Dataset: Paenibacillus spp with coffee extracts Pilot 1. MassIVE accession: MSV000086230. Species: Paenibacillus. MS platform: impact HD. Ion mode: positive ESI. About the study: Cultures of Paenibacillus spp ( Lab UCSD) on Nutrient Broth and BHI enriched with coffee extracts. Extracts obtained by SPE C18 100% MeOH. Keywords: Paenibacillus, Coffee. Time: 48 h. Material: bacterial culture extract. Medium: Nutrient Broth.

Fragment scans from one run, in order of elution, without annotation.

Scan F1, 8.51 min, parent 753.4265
88.081 7
685.438 100
686.442 47
687.442 11
738.997 3
750.257 2

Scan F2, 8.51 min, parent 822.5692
158.132 13
685.438 100
686.440 34
687.446 8
802.888 22
803.221 30
803.559 16
803.892 8
804.220 3
804.556 2
819.550 3
819.802 4
820.051 3
820.307 2
820.554 2
822.569 43

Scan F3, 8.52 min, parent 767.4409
102.099 26
103.102 3
685.437 100
686.440 49
687.443 15
738.838 3
750.255 3
753.273 2
753.525 2
754.011 3
764.272 5
764.519 10
764.767 10
765.023 8
765.264 5
765.414 2
765.522 5
765.780 3

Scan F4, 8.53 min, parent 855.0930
685.433 19
686.438 11
687.442 13
802.886 78
803.225 100
803.556 69
803.890 27
804.225 15
834.318 8
834.569 9
837.252 8
837.575 8
840.080 10
840.328 18
840.581 20
840.846 10
841.084 8
851.585 32
851.922 41
852.251 20
852.589 19
855.093 100

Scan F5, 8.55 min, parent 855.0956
685.440 7
687.445 11
802.890 78
803.223 86
803.557 68
803.892 24
804.219 9
811.307 9
811.553 7
834.560 6
836.914 7
840.086 11
840.337 19
840.583 22
840.833 8
841.085 11
851.579 27
851.923 33
852.256 21
852.585 10
852.934 7
855.093 100

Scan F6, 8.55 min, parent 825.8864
685.440 5
686.443 18
687.448 6
802.888 42
803.223 50
803.557 39
803.889 21
804.230 8
805.545 4
821.897 8
822.235 64
822.571 100
822.824 3
822.905 69
823.053 4
823.240 31
823.309 7
823.572 18
823.813 3
823.909 4
824.060 3
824.308 2

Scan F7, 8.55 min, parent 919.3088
172.957 6
254.971 7
496.327 5
685.441 6
802.887 13
803.221 16
803.562 11
803.894 5
854.842 6
855.343 7
878.102 5
899.628 54
899.961 72
900.295 51
900.631 22
900.967 12
914.974 5
915.301 9
915.633 8
915.965 5
916.115 5
919.307 100

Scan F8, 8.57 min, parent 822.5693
158.132 14
685.437 55
686.441 21
687.444 6
775.779 2
786.539 2
802.886 53
803.223 58
803.557 36
803.893 19
804.222 10
804.559 3
805.541 4
809.050 2
809.555 2
818.897 3
819.557 6
819.799 7
820.054 10
820.303 6
820.558 5
822.571 100

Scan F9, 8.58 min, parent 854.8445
685.444 10
802.886 94
803.221 85
803.556 64
803.891 27
809.048 9
809.296 8
811.553 11
812.308 7
831.561 7
834.310 10
834.570 9
840.084 16
840.337 20
840.580 24
840.837 11
841.322 7
851.584 29
851.921 37
852.253 36
852.589 23
854.846 100

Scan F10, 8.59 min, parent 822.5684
158.132 13
525.350 2
685.437 43
686.437 16
687.442 4
776.273 3
802.890 48
803.222 60
803.556 32
803.889 21
804.226 7
804.555 3
805.046 4
805.290 2
805.545 3
818.897 3
819.554 9
819.801 10
820.055 8
820.302 9
820.555 3
822.567 100

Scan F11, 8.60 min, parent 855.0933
415.935 7
802.885 69
803.221 100
803.559 77
803.886 24
804.222 10
809.050 7
809.303 6
822.898 7
836.911 8
837.567 6
840.341 17
840.586 14
840.834 14
841.082 9
851.580 29
851.919 33
852.253 27
852.589 20
852.819 7
853.588 7
855.094 95

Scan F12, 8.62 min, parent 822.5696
158.133 10
685.439 38
686.439 17
687.451 5
775.764 3
776.033 2
784.030 2
802.888 52
803.221 59
803.557 38
803.893 16
804.231 7
804.560 3
819.312 2
819.548 5
819.800 6
819.931 3
820.056 9
820.310 5
820.564 3
820.801 3
822.571 100

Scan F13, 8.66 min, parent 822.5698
158.132 10
496.328 3
685.437 26
686.441 10
687.447 4
779.283 2
786.543 3
802.889 39
803.225 48
803.558 26
803.891 15
804.227 6
804.559 3
805.549 3
808.543 2
808.797 3
819.559 7
819.812 7
820.051 8
820.308 7
820.559 4
822.571 100

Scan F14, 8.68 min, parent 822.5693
158.132 6
554.373 3
685.436 25
686.438 9
687.446 3
802.886 37
803.223 43
803.555 24
803.890 13
804.225 9
804.556 3
805.303 3
805.543 3
808.799 2
809.046 2
819.550 3
819.807 8
820.055 7
820.299 6
820.559 2
820.796 2
822.569 100

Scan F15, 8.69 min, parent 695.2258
158.132 7
186.976 8
380.239 6
493.316 3
525.341 3
559.518 21
560.518 13
612.404 3
680.461 19
680.715 29
680.961 22
681.217 12
681.468 10
691.461 5
691.719 9
691.967 16
692.212 9
692.471 14
692.719 11
693.376 4
693.450 4
695.227 100

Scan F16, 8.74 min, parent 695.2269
342.208 3
409.263 5
409.760 3
467.303 3
496.326 5
525.347 3
559.514 11
560.523 4
583.394 4
679.457 4
680.468 17
680.717 18
680.963 21
681.222 10
681.464 7
691.720 8
691.964 11
692.218 19
692.470 8
692.971 5
693.462 4
695.226 100

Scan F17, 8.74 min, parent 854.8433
802.891 33
803.223 44
803.558 28
803.894 21
808.793 6
811.571 8
820.054 6
834.067 6
834.312 6
834.560 10
837.569 6
840.080 8
840.333 12
840.586 16
840.834 12
841.088 9
851.585 18
851.924 21
852.255 19
852.590 15
852.932 12
854.843 100

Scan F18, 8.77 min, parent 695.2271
172.958 6
409.261 9
435.276 5
467.312 4
496.323 4
525.354 4
554.872 4
559.516 7
641.431 5
680.463 19
680.713 24
680.967 18
681.216 15
681.466 8
691.456 5
691.717 6
691.967 14
692.224 15
692.475 9
692.986 6
693.378 4
695.224 100

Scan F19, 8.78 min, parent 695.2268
172.957 7
254.969 5
409.762 5
438.282 5
467.304 5
519.258 5
559.517 10
560.519 5
583.390 7
680.469 20
680.715 31
680.967 20
681.212 13
691.713 6
691.748 5
691.967 8
692.219 14
692.475 9
692.720 9
693.378 5
693.446 5
695.226 100

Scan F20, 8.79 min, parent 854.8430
583.388 6
802.887 24
803.223 49
803.561 27
803.887 10
808.809 6
822.577 6
823.568 7
834.068 7
834.323 8
834.573 8
836.913 9
837.578 11
840.094 9
840.329 12
840.583 20
840.833 10
851.588 23
851.921 25
852.257 19
852.588 14
854.844 100

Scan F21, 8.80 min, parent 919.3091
525.346 6
822.240 6
822.565 7
830.804 3
854.846 7
855.104 3
855.338 3
882.100 4
899.630 31
899.958 50
900.289 28
900.627 27
900.964 10
915.305 5
915.634 9
915.852 4
915.967 6
916.351 3
916.630 5
917.128 6
917.633 5
919.308 100

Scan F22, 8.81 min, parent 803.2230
409.765 2
438.281 2
467.306 2
496.324 2
753.518 2
757.266 2
757.517 2
757.758 2
783.021 2
783.537 3
783.780 2
786.776 2
787.042 4
787.529 2
790.284 2
799.542 2
800.541 2
800.805 3
801.042 6
801.303 4
801.540 6
803.223 100

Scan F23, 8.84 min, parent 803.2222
409.257 3
438.283 2
496.327 2
554.370 2
757.524 3
757.754 3
758.007 2
764.771 2
765.021 3
783.774 3
786.532 5
786.784 3
787.041 2
795.549 3
800.137 2
800.540 3
800.801 3
801.043 7
801.296 10
801.543 9
801.714 3
803.221 100

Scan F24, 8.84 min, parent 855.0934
512.675 9
802.890 28
803.224 35
803.558 37
803.895 13
812.067 7
812.551 8
820.049 8
831.567 12
836.910 8
837.247 11
837.575 8
840.086 11
840.336 23
840.573 10
851.246 8
851.586 21
851.919 27
852.254 19
852.581 15
853.578 12
855.095 100

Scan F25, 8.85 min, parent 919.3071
554.370 5
822.244 4
822.575 5
822.901 3
840.338 3
854.588 4
854.842 4
855.093 5
855.598 3
899.627 35
899.964 35
900.298 28
900.626 19
900.960 11
901.297 5
915.633 5
915.963 8
916.109 5
916.602 4
916.871 5
917.638 4
919.307 100

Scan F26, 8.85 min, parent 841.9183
496.331 4
797.790 5
821.564 6
821.902 8
822.234 75
822.568 87
822.902 48
823.059 5
823.244 21
823.309 8
823.567 21
823.901 4
826.071 4
826.574 4
837.907 8
838.243 11
838.575 8
838.810 5
839.049 5
840.080 18
840.333 51
841.916 100

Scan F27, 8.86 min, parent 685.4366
685.436 100

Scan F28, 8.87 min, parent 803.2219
313.188 3
409.257 2
447.288 3
757.510 3
757.762 3
764.531 3
764.757 4
768.026 3
768.270 3
783.031 5
783.276 3
783.532 4
786.037 3
786.530 5
786.786 5
787.038 5
787.787 3
800.792 3
801.041 9
801.294 15
801.534 8
803.221 100

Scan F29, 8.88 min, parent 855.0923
409.258 8
802.887 23
803.221 22
803.555 13
803.889 9
809.297 10
811.304 8
812.543 8
834.316 7
834.571 8
834.812 10
836.902 7
837.241 10
837.576 10
840.327 19
840.578 9
840.829 11
851.582 21
851.921 36
852.249 17
852.581 10
855.091 100

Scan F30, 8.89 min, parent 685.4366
685.436 100

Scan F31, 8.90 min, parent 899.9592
240.949 3
438.283 3
447.285 3
822.235 6
822.570 6
822.904 4
840.333 3
841.258 2
841.581 9
841.915 13
842.249 5
842.582 5
854.589 6
854.839 10
855.090 13
855.342 9
855.593 6
856.328 6
856.584 4
856.822 3
897.592 3
899.958 100

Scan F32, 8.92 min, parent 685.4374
685.437 100

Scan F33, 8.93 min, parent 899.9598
822.233 5
822.566 9
822.906 6
823.238 3
823.568 3
840.914 4
841.581 16
841.916 13
842.251 11
842.585 5
842.920 5
854.587 9
854.844 13
855.093 12
855.342 11
855.593 5
855.844 4
856.079 4
856.584 5
856.833 4
881.595 5
899.960 100

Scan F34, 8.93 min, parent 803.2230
757.269 5
757.516 6
757.766 4
762.019 4
764.774 7
765.272 3
769.934 4
783.029 5
783.275 6
783.527 5
786.523 4
786.785 3
787.534 4
790.539 4
790.796 4
800.543 6
800.797 6
801.050 15
801.295 13
801.544 13
801.707 4
803.222 100

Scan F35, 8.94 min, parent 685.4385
685.438 100

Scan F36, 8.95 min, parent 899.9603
467.307 4
496.326 5
583.391 3
822.234 11
822.574 8
822.907 5
823.237 4
841.581 9
841.918 16
842.251 8
842.585 7
854.589 8
854.845 13
855.089 10
855.341 11
855.594 7
855.843 4
856.578 6
880.365 4
881.593 3
896.598 4
899.960 100

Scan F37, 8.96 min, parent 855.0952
802.888 12
803.224 13
803.559 10
811.316 6
822.906 7
831.901 7
834.566 10
834.821 6
836.915 10
837.569 6
837.817 7
840.085 11
840.337 10
840.583 19
840.823 12
851.250 7
851.587 13
851.911 7
852.253 10
852.585 7
853.566 6
855.094 100

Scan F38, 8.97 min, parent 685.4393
685.438 100

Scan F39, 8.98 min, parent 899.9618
240.952 4
822.234 6
822.565 9
822.908 5
841.587 15
841.918 16
842.253 8
842.589 5
842.924 4
854.596 7
854.848 11
855.092 13
855.342 10
855.596 4
855.849 3
856.089 4
856.333 3
856.583 6
856.829 5
880.362 3
882.096 4
899.961 100

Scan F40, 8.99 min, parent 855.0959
802.882 7
803.225 11
803.555 11
808.797 6
809.055 9
812.056 7
816.059 7
822.898 8
834.316 8
834.569 10
834.807 9
836.905 6
837.247 7
837.578 7
840.339 11
840.581 12
840.836 11
851.590 15
851.922 16
852.251 10
853.579 11
855.094 100

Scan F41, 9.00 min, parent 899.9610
822.232 5
822.568 7
823.238 4
841.244 4
841.586 14
841.919 16
842.256 11
842.583 5
854.592 6
854.847 15
855.097 11
855.344 10
855.600 9
855.845 4
856.072 4
856.327 4
856.582 5
881.590 4
882.093 4
896.610 4
897.596 4
899.959 100

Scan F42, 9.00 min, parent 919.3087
525.346 3
554.378 3
822.239 5
822.571 7
822.909 4
841.579 6
841.923 4
854.843 5
855.094 6
855.345 4
861.598 3
899.624 27
899.961 34
900.291 21
900.628 15
900.957 7
901.290 4
915.291 3
915.640 3
916.102 7
916.358 4
919.308 100

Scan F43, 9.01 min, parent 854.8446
803.222 10
803.548 9
808.546 7
809.296 7
812.557 7
823.299 7
823.560 9
831.904 6
834.320 13
834.569 9
834.814 9
836.916 8
837.251 7
840.083 13
840.336 16
840.576 16
840.841 11
850.918 7
851.583 16
851.926 10
852.258 10
854.844 100

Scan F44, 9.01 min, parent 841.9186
438.290 4
801.547 5
822.237 70
822.571 79
822.902 48
823.061 3
823.243 25
823.567 18
823.817 4
823.910 5
824.054 4
825.816 3
826.066 5
838.071 7
838.256 6
838.327 4
838.573 9
839.055 4
839.546 5
840.083 18
840.335 38
841.916 100

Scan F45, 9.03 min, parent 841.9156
409.262 3
801.037 3
801.289 3
808.801 3
822.234 56
822.569 71
822.901 52
823.062 4
823.239 26
823.299 3
823.566 16
823.802 4
823.898 4
825.823 4
827.056 4
837.916 5
838.244 7
838.310 4
838.573 6
840.080 17
840.332 31
841.914 100

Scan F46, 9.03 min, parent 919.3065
254.966 4
409.259 3
525.852 3
822.243 3
822.566 8
822.907 5
841.570 3
841.919 3
854.836 3
855.092 4
855.339 5
881.106 3
881.594 4
882.084 3
899.626 21
899.957 32
900.293 18
900.628 12
900.957 7
916.096 4
916.343 3
919.305 100

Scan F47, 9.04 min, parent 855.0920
803.555 8
808.800 8
809.058 8
820.065 7
823.236 8
831.566 7
831.905 8
834.315 8
834.563 12
834.814 8
836.912 6
837.246 7
837.567 9
840.076 7
840.328 10
840.577 13
840.834 13
851.583 14
851.909 10
852.583 9
853.576 7
855.092 100

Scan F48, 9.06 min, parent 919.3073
583.382 3
822.230 3
822.573 6
822.900 4
841.914 5
842.252 3
854.851 3
855.091 2
855.339 3
860.254 3
871.602 3
881.592 4
899.628 13
899.958 22
900.294 18
900.627 9
900.956 5
915.323 2
916.591 3
917.396 3
917.627 3
919.307 100

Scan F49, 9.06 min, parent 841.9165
797.783 4
801.296 3
801.536 3
822.233 57
822.569 75
822.906 49
823.064 5
823.237 34
823.308 5
823.565 18
823.910 3
824.049 4
826.568 6
837.906 4
838.246 4
838.322 4
838.565 7
839.301 4
839.552 4
840.080 15
840.333 25
841.916 100

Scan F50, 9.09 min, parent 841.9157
797.532 3
798.040 3
801.047 3
801.542 4
808.549 3
822.234 56
822.570 69
822.903 49
823.055 4
823.238 21
823.305 5
823.563 15
823.908 3
825.817 4
826.072 5
826.322 4
838.321 4
838.559 5
838.811 3
840.081 13
840.331 27
841.915 100

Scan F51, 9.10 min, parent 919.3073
822.561 6
822.895 4
841.582 4
841.914 5
854.593 3
854.849 3
855.091 4
855.347 3
855.589 5
856.584 3
881.589 3
881.847 7
882.094 4
899.624 18
899.961 22
900.297 18
900.623 9
900.964 5
915.603 3
916.096 3
917.132 3
919.307 100

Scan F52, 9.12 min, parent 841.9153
801.280 3
822.236 51
822.569 72
822.903 36
823.064 3
823.235 24
823.301 5
823.570 11
823.801 3
823.898 4
824.059 3
824.292 5
826.068 4
826.815 3
838.063 4
838.334 4
838.569 5
839.049 4
839.942 3
840.078 14
840.330 24
841.916 100

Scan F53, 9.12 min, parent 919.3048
525.339 3
822.228 4
822.564 8
822.900 8
840.842 3
841.582 4
841.914 6
842.254 5
854.832 4
855.090 8
855.342 3
860.926 3
861.262 3
881.840 3
882.090 3
899.626 17
899.957 20
900.289 15
900.626 8
900.947 5
915.835 3
919.305 100

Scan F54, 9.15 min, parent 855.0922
532.024 7
803.229 8
808.795 13
809.045 14
809.297 9
812.298 8
812.810 16
822.567 8
822.904 14
823.238 13
823.323 7
831.898 10
834.575 11
835.063 10
840.326 13
840.585 11
840.839 9
851.255 7
851.576 9
852.251 7
853.578 9
855.097 100

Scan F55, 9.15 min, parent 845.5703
685.430 5
783.279 4
808.787 3
822.236 77
822.570 100
822.905 65
823.238 35
823.567 7
823.896 5
825.567 3
825.830 4
826.301 4
826.811 6
841.579 31
841.918 98
842.252 95
842.587 48
842.922 16
843.062 4
843.246 10
843.579 5
845.571 18

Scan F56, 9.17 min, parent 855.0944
809.058 13
812.312 10
812.552 14
822.568 15
822.904 17
823.241 18
823.574 9
831.562 10
834.058 9
834.315 10
834.566 15
834.814 12
835.315 10
837.239 11
837.576 12
840.081 9
840.346 13
840.591 13
840.838 12
851.581 13
853.580 11
855.092 100

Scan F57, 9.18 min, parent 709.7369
104.965 5
172.958 4
184.871 4
228.966 6
495.260 5
551.331 5
641.934 4
663.458 6
694.970 29
695.222 62
695.477 47
695.732 13
695.980 10
696.222 5
705.977 5
706.231 35
706.484 54
706.731 43
706.988 23
707.231 7
707.481 9
709.737 100

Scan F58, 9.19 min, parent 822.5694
158.131 1
409.761 1
496.332 2
685.435 6
686.439 2
757.521 1
775.774 1
779.271 2
783.025 1
783.277 1
783.775 1
787.035 1
804.797 1
809.298 2
819.315 2
819.551 2
819.799 4
820.053 5
820.306 5
820.557 3
820.796 2
822.571 100

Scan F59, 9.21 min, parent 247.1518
83.029 9
107.032 12
107.940 3
124.061 100
125.064 3
148.064 27
149.068 3
165.092 10
184.868 3

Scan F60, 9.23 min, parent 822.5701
228.971 2
254.969 2
409.263 2
467.303 2
519.262 4
670.454 2
685.435 5
686.442 2
779.538 1
783.532 1
783.781 2
805.048 2
807.099 1
808.537 1
818.777 1
819.312 1
819.547 5
819.802 5
820.044 3
820.315 3
820.549 2
822.570 100

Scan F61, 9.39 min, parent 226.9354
64.943 9
90.946 100
107.029 7
124.061 24
148.063 7
149.060 6
158.944 6

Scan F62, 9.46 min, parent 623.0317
287.935 6
289.931 11
290.915 5
291.926 5
331.943 16
351.951 10
353.948 6
373.956 7
391.968 5
393.963 32
395.960 6
413.971 17
415.966 18
455.983 20
457.977 6
475.990 25
477.986 39
540.004 100
541.007 9
558.013 29
559.017 5
623.032 67

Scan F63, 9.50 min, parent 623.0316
125.966 6
269.924 5
287.936 6
289.931 9
290.917 6
291.925 6
331.944 13
351.951 11
353.947 6
373.958 5
393.963 28
395.958 5
413.971 16
415.965 15
455.982 24
457.981 7
475.989 24
477.986 40
540.004 100
541.006 10
558.014 39
623.031 76
